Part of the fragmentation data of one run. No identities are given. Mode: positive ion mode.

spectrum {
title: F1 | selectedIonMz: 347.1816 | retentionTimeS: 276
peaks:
83.086 [35] 107.082 [54] 109.098 [53] 111.047 [28] 121.027 [36] 123.083 [34]
149.057 [91] 156.117 [62] 163.104 [38] 165.055 [206] 169.123 [30] 171.105 [33]
173.111 [47] 177.127 [25] 189.125 [40] 209.078 [33] 211.128 [29] 223.127 [42]
277.220 [46] 293.208 [39] 295.194 [30] 347.181 [1000]
}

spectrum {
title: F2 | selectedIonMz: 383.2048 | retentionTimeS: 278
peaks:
165.084 [105] 167.063 [66] 179.107 [90] 202.004 [65] 207.091 [70] 223.094 [70]
237.109 [83] 267.118 [93] 295.111 [121] 309.097 [70] 309.130 [109] 322.245 [66]
349.171 [68] 349.201 [220] 350.180 [76] 363.110 [65] 363.290 [70] 365.211 [90]
381.124 [69] 381.184 [249] 381.235 [109] 383.201 [1000]
}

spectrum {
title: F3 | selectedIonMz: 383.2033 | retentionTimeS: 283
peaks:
161.089 [138] 167.068 [165] 171.039 [168] 193.085 [200] 195.100 [336] 211.093 [228]
225.109 [188] 227.168 [125] 237.104 [250] 238.119 [148] 239.124 [175] 265.142 [156]
283.119 [376] 293.221 [135] 305.147 [188] 335.224 [135] 349.191 [298] 363.222 [166]
367.209 [205] 367.250 [176] 381.181 [1000] 381.224 [546]
}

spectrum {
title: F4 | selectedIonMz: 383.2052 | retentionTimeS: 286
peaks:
115.038 [103] 121.999 [99] 169.120 [115] 171.102 [109] 186.116 [104] 193.121 [113]
195.077 [136] 195.098 [196] 209.072 [120] 209.118 [132] 211.093 [267] 223.138 [109]
235.135 [124] 249.131 [116] 253.089 [100] 297.164 [112] 306.037 [99] 335.221 [167]
365.354 [227] 367.249 [193] 381.182 [1000] 383.202 [825]
}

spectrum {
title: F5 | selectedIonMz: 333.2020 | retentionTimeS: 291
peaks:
93.064 [12] 95.089 [9] 105.037 [23] 109.102 [20] 149.061 [135] 167.063 [11]
173.115 [10] 177.105 [12] 189.111 [11] 277.219 [35] 279.157 [16] 279.190 [10]
279.220 [35] 280.237 [15] 295.227 [15] 297.245 [25] 299.195 [14] 313.243 [13]
314.194 [10] 315.205 [11] 331.191 [19] 333.202 [1000]
}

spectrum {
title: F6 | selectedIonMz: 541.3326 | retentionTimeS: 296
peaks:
99.079 [135] 184.127 [116] 195.095 [131] 209.115 [727] 228.157 [146] 233.074 [569]
235.135 [189] 241.192 [117] 265.138 [130] 277.215 [391] 281.138 [1000] 282.145 [301]
295.232 [296] 305.187 [153] 333.206 [192] 351.207 [247] 352.215 [209] 353.223 [173]
538.360 [187] 539.290 [304] 539.356 [313] 541.328 [442]
}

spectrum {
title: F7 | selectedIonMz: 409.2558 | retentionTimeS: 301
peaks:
91.054 [38] 151.110 [52] 177.128 [48] 183.138 [50] 209.114 [46] 222.091 [42]
236.105 [39] 237.053 [46] 283.134 [42] 321.158 [99] 335.172 [39] 335.197 [62]
336.198 [40] 349.153 [39] 351.237 [45] 354.201 [39] 355.297 [44] 391.214 [64]
391.238 [53] 393.172 [42] 407.240 [217] 409.257 [1000]
}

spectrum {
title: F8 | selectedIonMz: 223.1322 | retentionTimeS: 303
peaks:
95.064 [19] 97.064 [38] 99.084 [30] 100.077 [30] 107.050 [31] 119.088 [20]
121.060 [24] 135.073 [35] 147.092 [52] 163.085 [30] 163.146 [29] 164.156 [30]
176.148 [19] 177.051 [29] 177.136 [32] 178.066 [12] 187.146 [28] 189.120 [26]
192.114 [9] 205.104 [29] 207.144 [24] 223.132 [1000]
}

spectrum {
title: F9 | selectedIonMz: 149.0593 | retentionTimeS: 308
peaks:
105.037 [256] 149.059 [1000]
}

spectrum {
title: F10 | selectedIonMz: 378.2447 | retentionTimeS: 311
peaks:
94.073 [437] 111.084 [356] 118.057 [414] 135.073 [500] 161.095 [431] 163.076 [391]
180.135 [425] 189.101 [546] 189.125 [396] 190.145 [402] 195.005 [356] 197.117 [793]
198.153 [368] 207.105 [414] 226.108 [443] 232.154 [1000] 262.146 [454] 265.109 [448]
343.206 [420] 362.235 [374] 363.225 [552] 376.256 [511]
}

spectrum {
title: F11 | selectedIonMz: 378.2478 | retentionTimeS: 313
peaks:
83.078 [217] 85.024 [261] 105.062 [255] 125.099 [293] 129.090 [217] 151.066 [306]
177.013 [223] 179.067 [328] 184.116 [220] 193.168 [258] 209.105 [217] 215.103 [306]
215.128 [580] 226.112 [373] 232.160 [252] 298.209 [217] 333.202 [252] 341.211 [217]
351.107 [220] 358.214 [271] 361.223 [312] 376.221 [1000]
}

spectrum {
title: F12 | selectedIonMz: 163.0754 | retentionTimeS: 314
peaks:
105.037 [1000] 107.089 [435]
}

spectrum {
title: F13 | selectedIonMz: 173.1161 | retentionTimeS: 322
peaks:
109.098 [178] 121.096 [189] 131.081 [99] 155.102 [76] 155.118 [187] 173.113 [1000]
}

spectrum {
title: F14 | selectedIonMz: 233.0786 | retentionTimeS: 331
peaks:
123.118 [55] 133.084 [40] 136.114 [34] 137.053 [41] 145.120 [41] 149.126 [36]
174.127 [29] 178.130 [42] 191.184 [69] 197.119 [70] 205.078 [25] 207.183 [47]
212.104 [56] 217.185 [48] 217.199 [54] 221.058 [30] 229.067 [32] 230.079 [46]
231.180 [36] 233.077 [1000]
}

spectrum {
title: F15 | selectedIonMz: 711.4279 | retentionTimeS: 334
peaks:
195.092 [149] 207.096 [130] 208.104 [75] 267.126 [115] 337.104 [72] 339.241 [78]
365.135 [134] 365.229 [148] 366.138 [94] 367.210 [1000] 368.208 [182] 369.220 [110]
393.262 [490] 394.263 [232] 395.236 [105] 395.279 [70] 396.242 [91] 397.184 [123]
397.213 [124] 399.247 [85] 709.384 [92] 709.430 [76]
}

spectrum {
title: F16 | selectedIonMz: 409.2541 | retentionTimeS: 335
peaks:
116.067 [75] 153.045 [90] 169.090 [84] 183.097 [77] 219.165 [103] 223.133 [121]
224.139 [82] 239.119 [87] 245.044 [77] 265.090 [99] 265.140 [1000] 266.137 [176]
270.216 [87] 279.097 [76] 279.155 [247] 291.189 [102] 293.156 [108] 308.194 [88]
321.173 [169] 392.242 [122] 394.285 [109] 407.245 [828]
}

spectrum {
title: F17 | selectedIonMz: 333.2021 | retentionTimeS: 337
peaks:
95.085 [13] 105.036 [7] 121.105 [7] 123.083 [6] 125.087 [8] 141.133 [11]
149.058 [228] 150.062 [17] 159.098 [7] 173.091 [7] 173.115 [19] 187.127 [6]
245.080 [6] 277.229 [7] 279.218 [13] 293.215 [11] 297.244 [10] 315.157 [6]
315.196 [7] 316.201 [7] 331.201 [6] 333.202 [1000]
}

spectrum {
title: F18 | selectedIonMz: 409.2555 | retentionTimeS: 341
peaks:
130.121 [127] 140.050 [54] 253.142 [93] 255.117 [60] 269.129 [86] 277.212 [82]
279.154 [77] 280.162 [78] 283.158 [48] 293.172 [53] 293.214 [142] 295.226 [68]
297.174 [77] 321.168 [159] 323.178 [56] 391.235 [90] 392.248 [66] 393.238 [53]
407.138 [64] 407.235 [153] 407.281 [49] 409.254 [1000]
}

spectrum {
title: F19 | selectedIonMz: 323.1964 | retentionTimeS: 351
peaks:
109.088 [216] 136.999 [1000] 139.109 [146] 155.007 [178] 173.100 [308] 183.140 [141]
189.100 [146] 209.117 [167] 211.079 [256] 212.084 [258] 217.107 [129] 223.125 [209]
235.169 [176] 265.180 [160] 267.069 [153] 267.140 [599] 269.164 [160] 277.181 [171]
305.240 [249] 307.258 [235] 321.198 [174] 321.252 [136]
}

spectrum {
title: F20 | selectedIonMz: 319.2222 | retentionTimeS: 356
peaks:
105.078 [27] 161.100 [33] 161.137 [54] 167.045 [24] 167.082 [28] 169.128 [26]
177.123 [24] 185.116 [37] 189.146 [23] 201.122 [21] 205.116 [24] 217.166 [29]
220.026 [21] 239.271 [22] 247.168 [23] 284.228 [24] 300.974 [21] 301.210 [143]
303.221 [32] 317.161 [41] 317.197 [132] 319.223 [1000]
}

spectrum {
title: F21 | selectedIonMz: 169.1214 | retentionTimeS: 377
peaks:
81.072 [318] 82.073 [171] 85.061 [547] 91.056 [64] 97.082 [139] 109.068 [279]
109.086 [182] 122.855 [136] 123.116 [1000] 125.091 [261] 133.104 [418] 134.107 [247]
151.117 [357] 153.099 [175]
}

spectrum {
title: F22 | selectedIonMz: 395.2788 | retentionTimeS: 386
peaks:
101.073 [115] 116.077 [65] 156.004 [70] 165.093 [61] 173.117 [71] 179.109 [86]
209.117 [80] 253.139 [66] 263.202 [88] 267.164 [85] 271.164 [64] 279.116 [153]
279.160 [356] 279.196 [62] 307.194 [144] 365.207 [66] 375.302 [214] 376.312 [70]
379.288 [74] 393.262 [112] 393.294 [70] 395.281 [1000]
}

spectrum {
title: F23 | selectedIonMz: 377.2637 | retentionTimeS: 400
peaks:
85.102 [21] 89.062 [20] 99.115 [14] 133.071 [21] 133.088 [29] 151.083 [12]
177.082 [14] 177.098 [17] 181.161 [17] 183.102 [16] 183.205 [14] 195.085 [23]
195.121 [254] 196.121 [25] 209.130 [12] 215.133 [12] 230.147 [11] 271.260 [18]
314.381 [13] 338.274 [19] 363.324 [17] 377.262 [1000]
}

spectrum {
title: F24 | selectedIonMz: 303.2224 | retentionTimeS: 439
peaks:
99.082 [126] 131.084 [74] 145.061 [124] 145.086 [450] 184.099 [126] 213.180 [161]
229.135 [146] 231.138 [104] 233.067 [191] 261.109 [153] 301.158 [163] 301.208 [282]
303.226 [1000]
}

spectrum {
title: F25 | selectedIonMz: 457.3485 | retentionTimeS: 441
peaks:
153.095 [31] 154.070 [33] 166.125 [37] 173.116 [59] 194.169 [30] 213.141 [101]
214.134 [30] 214.157 [41] 245.237 [30] 263.234 [31] 277.208 [38] 283.155 [162]
284.151 [31] 319.199 [33] 358.208 [30] 393.312 [35] 398.259 [34] 421.342 [40]
436.339 [39] 440.347 [33] 455.344 [64] 457.348 [1000]
}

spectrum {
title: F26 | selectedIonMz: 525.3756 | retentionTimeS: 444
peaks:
109.103 [141] 173.099 [128] 183.129 [88] 197.116 [82] 211.127 [162] 212.125 [82]
229.141 [1000] 240.133 [83] 251.234 [110] 255.155 [103] 279.231 [190] 280.222 [87]
337.272 [539] 338.267 [139] 489.366 [108] 490.360 [143] 505.361 [91] 507.365 [473]
508.369 [235] 523.296 [86] 523.359 [208] 525.381 [188]
}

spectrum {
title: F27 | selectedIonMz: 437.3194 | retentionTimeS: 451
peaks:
95.082 [118] 145.109 [96] 165.130 [100] 176.113 [96] 177.125 [629] 178.126 [163]
179.062 [142] 191.132 [238] 207.099 [1000] 208.104 [110] 209.111 [256] 213.152 [206]
221.111 [104] 263.230 [99] 279.231 [489] 293.201 [241] 319.218 [226] 320.237 [167]
321.242 [149] 324.270 [102] 325.281 [117] 334.272 [100]
}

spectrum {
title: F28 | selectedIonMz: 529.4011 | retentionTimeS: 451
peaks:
95.080 [158] 143.131 [148] 165.162 [138] 229.138 [1000] 230.145 [274] 251.193 [140]
275.125 [148] 280.234 [161] 313.267 [315] 314.756 [150] 321.283 [152] 323.279 [241]
337.260 [144] 341.308 [197] 493.383 [412] 508.390 [142] 511.416 [154] 513.385 [177]
526.395 [144] 527.336 [148] 527.395 [183] 527.588 [146]
}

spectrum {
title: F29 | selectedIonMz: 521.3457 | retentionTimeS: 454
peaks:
112.064 [373] 125.059 [365] 135.119 [286] 206.151 [313] 212.138 [433] 213.139 [564]
223.131 [282] 229.146 [369] 231.206 [357] 277.213 [397] 295.225 [651] 320.219 [306]
335.248 [373] 362.280 [282] 377.262 [909] 407.242 [437] 501.383 [353] 503.375 [814]
504.375 [302] 505.361 [790] 519.344 [976] 519.369 [1000]
}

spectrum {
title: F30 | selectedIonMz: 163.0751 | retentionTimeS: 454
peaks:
105.033 [251] 106.043 [208] 107.062 [242] 118.915 [78] 120.082 [208] 163.077 [1000]
}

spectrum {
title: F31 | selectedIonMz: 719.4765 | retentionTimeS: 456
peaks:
171.107 [238] 195.101 [308] 209.118 [319] 253.106 [269] 253.140 [450] 263.223 [262]
265.136 [364] 279.153 [317] 293.208 [295] 309.282 [332] 336.211 [229] 349.199 [245]
365.138 [734] 377.270 [356] 423.249 [255] 589.341 [280] 589.375 [321] 591.353 [347]
673.442 [240] 716.463 [293] 717.408 [485] 717.459 [1000]
}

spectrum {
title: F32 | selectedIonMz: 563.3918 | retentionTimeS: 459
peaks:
124.049 [64] 165.089 [182] 207.104 [267] 207.134 [1000] 208.093 [55] 208.139 [79]
238.118 [33] 248.168 [34] 249.146 [149] 251.123 [244] 266.145 [152] 267.157 [538]
268.160 [79] 281.134 [54] 298.136 [696] 299.142 [96] 319.226 [42] 395.240 [95]
409.255 [62] 561.124 [34] 561.375 [101] 563.392 [972]
}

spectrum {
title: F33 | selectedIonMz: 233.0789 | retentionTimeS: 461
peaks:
166.168 [23] 173.113 [52] 179.103 [62] 233.079 [1000]
}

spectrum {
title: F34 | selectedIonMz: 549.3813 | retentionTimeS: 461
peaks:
223.099 [40] 223.128 [52] 227.159 [35] 251.123 [39] 253.135 [41] 270.193 [40]
279.152 [48] 279.188 [44] 295.230 [45] 307.148 [49] 309.288 [38] 337.273 [44]
339.292 [43] 340.298 [39] 433.246 [83] 434.240 [38] 434.266 [97] 531.400 [40]
547.304 [37] 547.357 [138] 547.437 [46] 549.375 [1000]
}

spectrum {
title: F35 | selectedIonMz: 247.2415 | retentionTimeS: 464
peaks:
94.071 [349] 97.112 [455] 111.117 [370] 119.087 [265] 121.098 [545] 124.086 [1000]
125.090 [307] 135.117 [270] 137.117 [296] 148.092 [281] 153.068 [265] 165.168 [270]
189.112 [355] 190.115 [238] 230.117 [381]
}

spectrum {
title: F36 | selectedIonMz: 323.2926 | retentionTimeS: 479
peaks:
97.105 [32] 99.084 [66] 108.082 [52] 111.121 [42] 115.074 [42] 167.047 [30]
209.211 [43] 210.194 [52] 213.123 [50] 213.180 [77] 219.108 [35] 223.175 [43]
233.024 [46] 237.163 [49] 248.245 [54] 265.221 [61] 269.138 [42] 277.191 [44]
296.288 [36] 306.208 [83] 321.246 [34] 323.292 [1000]
}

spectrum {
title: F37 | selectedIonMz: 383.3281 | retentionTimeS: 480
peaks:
146.107 [152] 149.096 [116] 151.094 [72] 161.123 [75] 175.136 [100] 179.162 [89]
193.167 [98] 199.131 [107] 199.154 [91] 206.190 [110] 207.125 [67] 211.141 [79]
227.111 [81] 239.175 [82] 247.235 [77] 257.215 [63] 297.257 [109] 339.204 [96]
365.306 [117] 367.336 [128] 381.333 [84] 383.330 [1000]
}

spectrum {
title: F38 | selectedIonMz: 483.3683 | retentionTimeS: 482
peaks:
125.103 [74] 131.085 [44] 154.930 [49] 171.070 [61] 171.098 [56] 189.114 [103]
211.134 [48] 227.110 [56] 229.143 [1000] 230.148 [65] 235.205 [61] 259.203 [74]
295.221 [109] 295.263 [515] 296.270 [131] 323.264 [48] 324.297 [41] 343.289 [41]
465.347 [263] 466.363 [88] 467.382 [69] 481.374 [84]
}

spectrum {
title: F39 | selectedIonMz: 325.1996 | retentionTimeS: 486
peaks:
125.097 [84] 149.123 [94] 159.067 [115] 213.183 [159] 219.108 [87] 265.257 [77]
285.279 [63] 289.183 [70] 307.186 [65] 308.207 [79] 321.326 [28] 323.162 [63]
323.296 [110] 325.195 [1000]
}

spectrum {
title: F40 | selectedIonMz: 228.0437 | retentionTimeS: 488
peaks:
99.083 [139] 109.101 [197] 136.076 [233] 149.063 [215] 155.097 [179] 209.887 [81]
210.142 [175] 211.130 [224] 228.045 [1000]
}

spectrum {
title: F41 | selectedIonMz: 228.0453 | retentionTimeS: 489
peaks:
109.102 [150] 165.083 [182] 196.121 [53] 211.086 [191] 228.045 [1000]
}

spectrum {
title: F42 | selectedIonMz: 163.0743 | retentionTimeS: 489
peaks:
163.051 [197] 163.080 [1000]
}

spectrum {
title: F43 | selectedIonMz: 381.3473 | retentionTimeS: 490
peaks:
93.073 [44] 98.107 [43] 105.063 [70] 111.116 [45] 119.077 [42] 125.061 [62]
147.109 [51] 147.120 [59] 155.082 [45] 157.099 [48] 159.103 [88] 167.188 [41]
173.130 [81] 201.163 [42] 213.158 [90] 214.163 [60] 219.204 [42] 280.257 [50]
287.265 [55] 379.113 [46] 379.323 [81] 381.347 [1000]
}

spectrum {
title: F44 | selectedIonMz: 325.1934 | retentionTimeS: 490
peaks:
93.069 [191] 98.075 [148] 115.077 [157] 137.128 [157] 162.073 [200] 175.065 [225]
183.076 [169] 183.172 [225] 185.158 [197] 207.156 [234] 213.082 [157] 213.166 [138]
256.260 [1000] 257.211 [166] 267.258 [203] 268.252 [154] 269.127 [172] 283.214 [166]
285.276 [870] 286.264 [145] 303.264 [255] 323.292 [148]
}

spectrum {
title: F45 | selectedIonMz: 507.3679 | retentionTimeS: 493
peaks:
95.088 [364] 117.075 [352] 119.089 [475] 137.071 [426] 145.092 [401] 169.143 [383]
178.122 [444] 189.119 [352] 194.156 [401] 195.102 [599] 211.094 [469] 213.133 [654]
229.144 [407] 249.148 [518] 254.151 [358] 270.256 [432] 297.263 [407] 301.898 [358]
321.276 [401] 335.244 [469] 383.233 [377] 505.357 [1000]
}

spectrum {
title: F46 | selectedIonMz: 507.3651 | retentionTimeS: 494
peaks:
107.079 [57] 137.134 [48] 139.037 [46] 149.058 [43] 170.114 [79] 195.099 [159]
213.144 [62] 214.148 [68] 215.129 [44] 227.164 [43] 228.158 [71] 228.190 [64]
229.125 [68] 229.167 [45] 263.229 [69] 277.209 [109] 323.299 [75] 413.312 [51]
464.320 [46] 473.368 [45] 505.361 [66] 507.359 [1000]
}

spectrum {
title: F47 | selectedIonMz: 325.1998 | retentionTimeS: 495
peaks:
165.155 [73] 193.163 [91] 225.097 [91] 233.180 [174] 233.862 [49] 255.067 [47]
256.237 [130] 256.282 [109] 266.260 [135] 289.227 [73] 305.287 [166] 307.197 [127]
322.797 [49] 325.202 [1000]
}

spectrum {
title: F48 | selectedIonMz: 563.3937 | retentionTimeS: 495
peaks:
95.090 [180] 145.096 [178] 177.085 [227] 246.184 [186] 250.229 [210] 267.160 [235]
268.222 [194] 278.203 [240] 281.181 [284] 285.152 [309] 295.227 [194] 325.202 [180]
445.215 [175] 517.391 [246] 518.396 [178] 543.383 [208] 545.402 [254] 547.394 [240]
560.400 [221] 560.432 [178] 561.388 [391] 563.402 [1000]
}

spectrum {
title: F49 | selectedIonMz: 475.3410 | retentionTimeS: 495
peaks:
97.051 [90] 155.092 [81] 194.114 [83] 195.095 [146] 221.122 [98] 228.157 [85]
269.233 [108] 298.278 [160] 303.142 [140] 303.228 [1000] 304.205 [215] 305.228 [92]
309.263 [119] 325.301 [90] 331.261 [513] 337.243 [142] 339.230 [92] 361.265 [100]
437.317 [154] 459.348 [108] 473.343 [102] 475.346 [256]
}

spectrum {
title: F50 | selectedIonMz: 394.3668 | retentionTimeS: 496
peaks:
91.051 [230] 95.085 [236] 123.083 [220] 130.122 [1000] 167.140 [142] 189.167 [149]
201.153 [123] 211.180 [194] 213.180 [129] 223.166 [139] 244.217 [236] 254.191 [149]
296.208 [210] 296.249 [165] 337.154 [136] 351.291 [136] 359.214 [159] 359.341 [123]
377.316 [117] 378.231 [117] 392.350 [139] 394.372 [832]
}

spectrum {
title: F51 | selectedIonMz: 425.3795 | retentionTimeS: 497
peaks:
95.087 [245] 97.103 [151] 109.104 [266] 121.108 [149] 123.115 [185] 129.095 [169]
144.108 [228] 173.127 [252] 189.157 [167] 191.161 [201] 203.182 [151] 205.195 [219]
217.194 [200] 231.207 [227] 257.225 [158] 259.243 [234] 271.246 [162] 311.266 [185]
407.372 [151] 409.340 [166] 423.369 [156] 425.384 [1000]
}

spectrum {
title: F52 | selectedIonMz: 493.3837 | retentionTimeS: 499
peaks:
109.106 [364] 164.116 [371] 179.136 [364] 191.099 [550] 213.145 [901] 215.072 [371]
215.123 [503] 223.169 [351] 242.215 [450] 247.231 [404] 260.227 [437] 322.290 [556]
323.288 [556] 331.221 [364] 335.281 [384] 417.278 [371] 475.304 [497] 475.365 [1000]
476.331 [417] 477.365 [530] 479.533 [417] 491.350 [868]
}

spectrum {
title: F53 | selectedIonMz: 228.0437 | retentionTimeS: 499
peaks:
107.056 [134] 158.096 [129] 171.139 [122] 173.114 [97] 191.174 [223] 200.206 [144]
209.144 [102] 228.043 [1000]
}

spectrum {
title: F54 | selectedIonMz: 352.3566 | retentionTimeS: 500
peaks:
98.102 [50] 147.113 [29] 155.108 [35] 159.120 [21] 170.081 [25] 170.130 [23]
170.152 [101] 212.193 [24] 224.203 [52] 229.147 [25] 237.178 [27] 240.236 [21]
279.227 [32] 302.031 [21] 308.143 [24] 310.293 [28] 335.257 [19] 335.275 [21]
335.335 [20] 336.327 [24] 349.306 [24] 352.357 [1000]
}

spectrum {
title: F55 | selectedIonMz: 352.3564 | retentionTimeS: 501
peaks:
115.115 [93] 125.102 [82] 139.110 [186] 151.044 [84] 160.123 [113] 184.177 [55]
186.897 [31] 198.165 [89] 226.216 [88] 227.191 [72] 246.934 [60] 277.215 [77]
282.263 [69] 283.249 [172] 294.253 [67] 311.296 [88] 312.271 [58] 312.319 [170]
332.225 [55] 333.192 [53] 334.769 [69] 352.360 [1000]
}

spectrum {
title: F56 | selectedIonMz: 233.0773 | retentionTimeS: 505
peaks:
123.108 [1000]
}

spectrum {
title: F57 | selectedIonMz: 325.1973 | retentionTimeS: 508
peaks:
192.981 [77] 240.160 [83] 261.115 [31] 265.244 [83] 279.217 [86] 308.256 [60]
323.041 [96] 323.218 [57] 323.295 [964] 325.198 [1000]
}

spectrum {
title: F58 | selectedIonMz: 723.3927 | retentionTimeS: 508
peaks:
109.085 [90] 151.115 [92] 201.118 [98] 205.126 [96] 210.085 [109] 235.161 [93]
295.180 [112] 296.226 [109] 395.304 [93] 404.306 [100] 406.299 [139] 409.294 [96]
443.059 [100] 493.340 [88] 499.135 [86] 556.163 [86] 611.263 [89] 667.305 [151]
706.415 [90] 721.410 [163] 721.434 [159] 723.403 [1000]
}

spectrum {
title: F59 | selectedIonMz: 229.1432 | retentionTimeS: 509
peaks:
96.062 [681] 109.108 [473] 125.094 [539] 145.028 [1000] 149.046 [747] 171.099 [660]
}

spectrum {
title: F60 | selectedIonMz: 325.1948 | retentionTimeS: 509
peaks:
107.089 [169] 153.972 [108] 165.148 [110] 181.125 [108] 193.126 [88] 200.162 [96]
201.149 [116] 226.865 [118] 233.023 [82] 249.150 [72] 255.178 [62] 289.259 [116]
306.213 [88] 306.248 [110] 323.196 [22] 323.298 [131] 325.197 [1000]
}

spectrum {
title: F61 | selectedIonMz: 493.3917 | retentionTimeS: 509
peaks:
83.089 [217] 97.060 [238] 154.092 [238] 167.111 [217] 199.105 [230] 213.159 [298]
224.200 [575] 249.229 [238] 252.971 [221] 265.226 [328] 265.253 [277] 267.165 [226]
277.215 [285] 297.188 [294] 328.198 [217] 451.758 [226] 479.409 [277] 490.354 [217]
491.317 [502] 491.367 [668] 491.427 [323] 493.391 [1000]
}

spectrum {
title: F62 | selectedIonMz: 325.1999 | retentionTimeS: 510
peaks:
172.121 [73] 221.102 [66] 227.165 [54] 247.239 [68] 266.263 [48] 269.123 [40]
270.317 [27] 275.189 [52] 281.169 [85] 303.312 [103] 309.203 [59] 314.129 [45]
323.296 [68] 325.197 [1000]
}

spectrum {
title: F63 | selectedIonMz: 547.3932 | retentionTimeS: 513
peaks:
99.082 [40] 124.081 [35] 157.107 [39] 234.179 [36] 241.214 [52] 246.233 [45]
253.184 [44] 255.152 [72] 279.226 [36] 280.216 [36] 293.041 [36] 293.203 [41]
325.288 [38] 335.137 [36] 337.062 [44] 337.112 [54] 337.285 [41] 338.071 [44]
545.262 [51] 545.394 [82] 545.482 [41] 547.395 [1000]
}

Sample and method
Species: Homo sapiens
MS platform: maXis
Preparation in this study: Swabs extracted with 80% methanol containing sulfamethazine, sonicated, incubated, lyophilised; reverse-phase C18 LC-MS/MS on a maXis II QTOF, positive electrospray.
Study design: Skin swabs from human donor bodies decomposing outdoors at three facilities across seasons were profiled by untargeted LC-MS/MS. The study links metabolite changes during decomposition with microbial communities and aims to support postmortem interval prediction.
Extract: 80% methanol
Method: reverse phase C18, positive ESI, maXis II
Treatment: decomposition of donor body outdoors
Material: skin swab
Clinical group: deceased
Data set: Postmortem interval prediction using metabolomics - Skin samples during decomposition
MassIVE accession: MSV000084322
